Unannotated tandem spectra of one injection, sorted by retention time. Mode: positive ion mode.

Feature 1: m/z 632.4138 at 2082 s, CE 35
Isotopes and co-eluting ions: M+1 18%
263.3264 | 12; 307.3484 | 20; 348.9772 | 36; 413.3137 | 49; 445.2901 | 14; 455.2844 | 24; 475.4846 | 9; 502.0134 | 54; 519.5312 | 33; 530.3019 | 16; 531.2850 | 43; 547.8832 | 19; 558.9738 | 39; 567.7813 | 58; 570.7324 | 14; 577.7772 | 21; 580.3876 | 23; 585.3240 | 30; 588.0684 | 10; 589.2164 | 37; 590.5458 | 51; 591.1724 | 24; 596.0823 | 100; 597.1744 | 40; 613.2643 | 30; 614.5552 | 80; 615.3922 | 29; 621.2818 | 30.

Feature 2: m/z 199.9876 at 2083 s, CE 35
158.8718 | 100.

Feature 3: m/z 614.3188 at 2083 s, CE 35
220.9386 | 18; 221.9321 | 23; 231.1446 | 13; 315.8026 | 11; 325.3254 | 14; 394.2287 | 18; 421.3812 | 6; 439.7234 | 20; 473.0081 | 5; 484.9016 | 25; 487.4237 | 12; 508.4811 | 9; 524.0495 | 7; 526.6528 | 39; 533.5801 | 19; 549.1954 | 6; 550.7945 | 13; 566.6074 | 33; 567.7158 | 21; 573.0336 | 47; 579.0601 | 11; 581.5725 | 20; 593.7711 | 15; 595.7267 | 100; 596.6443 | 51; 597.3969 | 86; 599.0480 | 30; 601.8817 | 22; 604.3981 | 46.

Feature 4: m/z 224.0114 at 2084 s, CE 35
121.0852 | 3; 152.1087 | 11; 153.0709 | 12; 154.0831 | 3; 182.8979 | 100; 194.0678 | 4; 200.8411 | 7; 205.1243 | 5; 206.0909 | 6; 207.1814 | 22; 208.0683 | 16; 209.2222 | 4.

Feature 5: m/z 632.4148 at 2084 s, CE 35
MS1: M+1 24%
207.0668 | 20; 218.1001 | 23; 263.0247 | 9; 349.2594 | 26; 369.3704 | 9; 386.7047 | 14; 419.4536 | 12; 479.3450 | 12; 495.9933 | 8; 525.0076 | 9; 530.2744 | 9; 542.9553 | 7; 586.2086 | 78; 587.7941 | 17; 588.8184 | 100; 590.5286 | 13; 591.1639 | 20; 593.9532 | 10; 595.8018 | 11; 602.3704 | 17; 604.7055 | 11; 606.1125 | 7; 608.4515 | 16; 611.0204 | 20; 613.6815 | 28; 615.4261 | 46; 620.9451 | 64; 625.0301 | 53.

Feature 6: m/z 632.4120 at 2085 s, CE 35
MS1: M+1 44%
207.0988 | 57; 263.0078 | 14; 349.4195 | 5; 402.9231 | 7; 426.2256 | 41; 433.2248 | 6; 463.3663 | 9; 475.2127 | 46; 529.8918 | 9; 530.9318 | 52; 568.1039 | 11; 586.0595 | 32; 588.6622 | 16; 590.9122 | 15; 592.2315 | 23; 594.7184 | 70; 596.0536 | 40; 596.8882 | 4; 604.9312 | 5; 607.5269 | 59; 613.8565 | 28; 614.6840 | 100; 615.8751 | 9; 617.0523 | 6; 622.5352 | 23; 624.9595 | 17; 629.8754 | 30.

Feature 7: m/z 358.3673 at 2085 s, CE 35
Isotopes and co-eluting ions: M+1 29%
101.9477 | 6; 106.0850 | 21; 110.9846 | 5; 124.9501 | 3; 150.1232 | 6; 214.0765 | 6; 282.7013 | 6; 298.3198 | 5; 299.3205 | 8; 300.2162 | 4; 312.3102 | 20; 314.0730 | 25; 314.6751 | 45; 316.3058 | 4; 317.1483 | 43; 317.9636 | 4; 327.1278 | 5; 339.7568 | 100; 341.4190 | 66; 348.6606 | 9.

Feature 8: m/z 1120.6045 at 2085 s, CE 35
776.1423 | 20; 778.1926 | 100; 878.5408 | 83; 879.1549 | 38; 990.3438 | 39.

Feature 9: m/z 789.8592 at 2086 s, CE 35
676.8914 | 38; 719.5202 | 37; 733.9139 | 27; 743.3056 | 47; 749.0511 | 7; 753.5164 | 22; 771.3295 | 28; 772.4238 | 100; 775.1960 | 13; 781.3787 | 9.

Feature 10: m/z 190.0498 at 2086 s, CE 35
148.8888 | 100; 162.1365 | 5; 166.8839 | 5; 172.0320 | 32.

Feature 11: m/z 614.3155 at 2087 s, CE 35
214.1520 | 22; 258.1564 | 4; 263.2183 | 13; 372.3473 | 4; 463.0634 | 4; 483.3951 | 10; 500.9310 | 5; 503.6620 | 16; 513.5618 | 26; 533.1811 | 27; 537.6181 | 18; 549.0443 | 27; 552.7339 | 7; 557.7820 | 8; 569.5840 | 16; 571.9847 | 18; 573.0685 | 21; 578.0625 | 17; 578.8958 | 9; 585.0905 | 5; 587.1871 | 7; 589.1380 | 7; 594.8196 | 4; 595.9944 | 100; 597.0852 | 16; 599.1104 | 47; 601.2926 | 12.

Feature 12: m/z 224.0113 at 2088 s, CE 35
152.1645 | 10; 152.9643 | 27; 165.0262 | 3; 167.1488 | 4; 179.9695 | 3; 182.9862 | 100; 195.1664 | 6; 196.0328 | 11; 200.8440 | 7; 205.2103 | 3; 206.1646 | 7; 207.1738 | 21; 208.0880 | 4.

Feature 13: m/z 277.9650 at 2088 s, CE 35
205.9599 | 4; 207.0081 | 9; 214.9795 | 5; 219.2102 | 7; 221.9432 | 3; 232.0596 | 4; 235.1581 | 100; 236.9940 | 58; 240.8774 | 5; 245.1617 | 4; 249.0366 | 11; 250.0594 | 6; 255.0004 | 6; 259.2551 | 18; 260.0894 | 23.

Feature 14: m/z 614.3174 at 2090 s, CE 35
221.1862 | 8; 287.2670 | 5; 331.4020 | 6; 332.7388 | 13; 335.6735 | 5; 350.9703 | 10; 356.0937 | 8; 540.1672 | 12; 541.0574 | 11; 567.8834 | 39; 568.6366 | 14; 578.6959 | 4; 585.3779 | 20; 590.3774 | 7; 593.2881 | 23; 596.3514 | 100; 597.8060 | 20.

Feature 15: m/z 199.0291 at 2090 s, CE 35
67.0793 | 5; 68.9207 | 9; 72.0135 | 4; 78.9936 | 6; 81.0872 | 9; 83.0059 | 18; 92.9989 | 10; 95.1252 | 12; 96.9953 | 16; 100.0392 | 5; 107.0580 | 8; 108.0342 | 3; 109.1392 | 3; 111.0686 | 18; 113.9834 | 5; 120.9366 | 16; 125.1022 | 3; 128.0839 | 4; 134.9870 | 5; 139.1826 | 3; 158.0060 | 100; 163.1915 | 6; 181.0085 | 7.

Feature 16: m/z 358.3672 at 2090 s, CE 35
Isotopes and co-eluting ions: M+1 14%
102.0298 | 4; 106.0491 | 54; 172.1939 | 5; 268.0851 | 4; 281.2299 | 3; 295.2291 | 11; 297.7932 | 7; 309.3321 | 4; 315.2953 | 22; 316.0594 | 5; 316.8595 | 28; 317.9054 | 8; 321.3120 | 7; 322.3831 | 5; 328.9489 | 5; 331.2981 | 5; 334.9966 | 10; 339.8352 | 100; 344.4166 | 4; 349.3460 | 11.

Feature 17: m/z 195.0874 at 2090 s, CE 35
89.0490 | 5; 133.1045 | 4; 138.0776 | 100; 151.0538 | 4; 154.0252 | 4; 167.0727 | 4; 177.0961 | 11.

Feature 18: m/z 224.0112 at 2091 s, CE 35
152.0307 | 8; 153.0718 | 15; 165.0471 | 3; 167.1689 | 3; 182.9803 | 100; 196.2354 | 5; 200.9132 | 5; 205.0752 | 8; 206.1080 | 13; 207.0811 | 12; 208.0766 | 11; 209.0408 | 5.

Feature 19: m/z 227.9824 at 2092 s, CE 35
186.8954 | 100.

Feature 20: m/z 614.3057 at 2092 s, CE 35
255.1773 | 8; 356.1981 | 19; 425.2412 | 14; 439.8490 | 27; 447.0425 | 14; 464.4274 | 16; 516.2275 | 29; 521.3474 | 10; 535.8574 | 13; 540.4060 | 24; 546.9830 | 57; 551.3679 | 14; 567.9590 | 18; 570.7015 | 41; 573.1500 | 14; 578.4315 | 22; 590.6988 | 9; 596.3863 | 100; 597.3971 | 12; 605.0327 | 34.

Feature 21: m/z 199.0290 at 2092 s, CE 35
66.9895 | 5; 68.9912 | 11; 71.0957 | 3; 72.0791 | 7; 79.0170 | 6; 80.9743 | 11; 83.0917 | 22; 85.9690 | 6; 93.0172 | 13; 95.0650 | 12; 96.0730 | 4; 96.9790 | 25; 98.1051 | 3; 100.0631 | 6; 105.9925 | 3; 107.0424 | 15; 109.0136 | 4; 111.1072 | 16; 113.9380 | 6; 121.0639 | 16; 124.9787 | 7; 128.1433 | 9; 135.0854 | 3; 139.1515 | 3; 157.9429 | 100; 180.1781 | 5; 181.0553 | 11.

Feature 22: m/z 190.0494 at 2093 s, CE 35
148.9796 | 100; 162.1769 | 5; 171.9358 | 23.

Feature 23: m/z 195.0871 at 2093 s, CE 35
88.9366 | 5; 109.9747 | 3; 133.0376 | 3; 138.0250 | 100; 151.1052 | 5; 153.8913 | 5; 177.1630 | 7.

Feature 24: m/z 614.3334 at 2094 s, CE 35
205.0444 | 7; 214.2610 | 6; 357.1654 | 9; 374.2168 | 9; 444.9061 | 9; 466.1848 | 15; 525.9361 | 16; 529.2585 | 17; 532.0567 | 15; 537.9350 | 6; 544.6411 | 6; 560.7913 | 8; 568.8331 | 34; 571.1155 | 39; 573.1727 | 10; 576.1915 | 22; 578.7756 | 8; 587.3289 | 13; 591.1130 | 13; 592.9426 | 34; 596.1418 | 100; 596.9747 | 47; 597.6630 | 13; 598.8459 | 10; 611.8502 | 6.

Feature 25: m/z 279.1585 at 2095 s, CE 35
149.0223 | 23; 166.8895 | 8; 204.8679 | 100; 237.9577 | 4; 260.9341 | 7.

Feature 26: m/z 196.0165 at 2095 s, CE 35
110.0703 | 4; 137.9635 | 100; 138.9981 | 19; 150.9984 | 7; 152.0022 | 5; 154.9264 | 86; 163.0923 | 5; 167.9295 | 3; 178.0977 | 10.

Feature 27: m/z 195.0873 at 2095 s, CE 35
89.0177 | 4; 110.0091 | 3; 132.9523 | 4; 138.0150 | 100; 151.1738 | 5; 153.9056 | 5; 177.0918 | 9.

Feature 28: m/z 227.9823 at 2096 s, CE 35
186.9261 | 100.

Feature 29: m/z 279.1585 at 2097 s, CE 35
149.0923 | 30; 167.0411 | 12; 204.8708 | 100; 237.0332 | 3; 238.0413 | 10; 261.0728 | 10.

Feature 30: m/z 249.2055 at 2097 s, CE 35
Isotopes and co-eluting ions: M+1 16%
100.9099 | 9; 114.9657 | 36; 117.0246 | 16; 147.1060 | 3; 161.0956 | 4; 173.1104 | 100; 193.1086 | 3; 203.0915 | 11; 208.0106 | 8; 221.0807 | 3; 231.1362 | 16.

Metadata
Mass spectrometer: LTQ-FT (Thermo Fisher Scientific)
This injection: a blank or control run
Dataset: LC-MS analysis of parsley
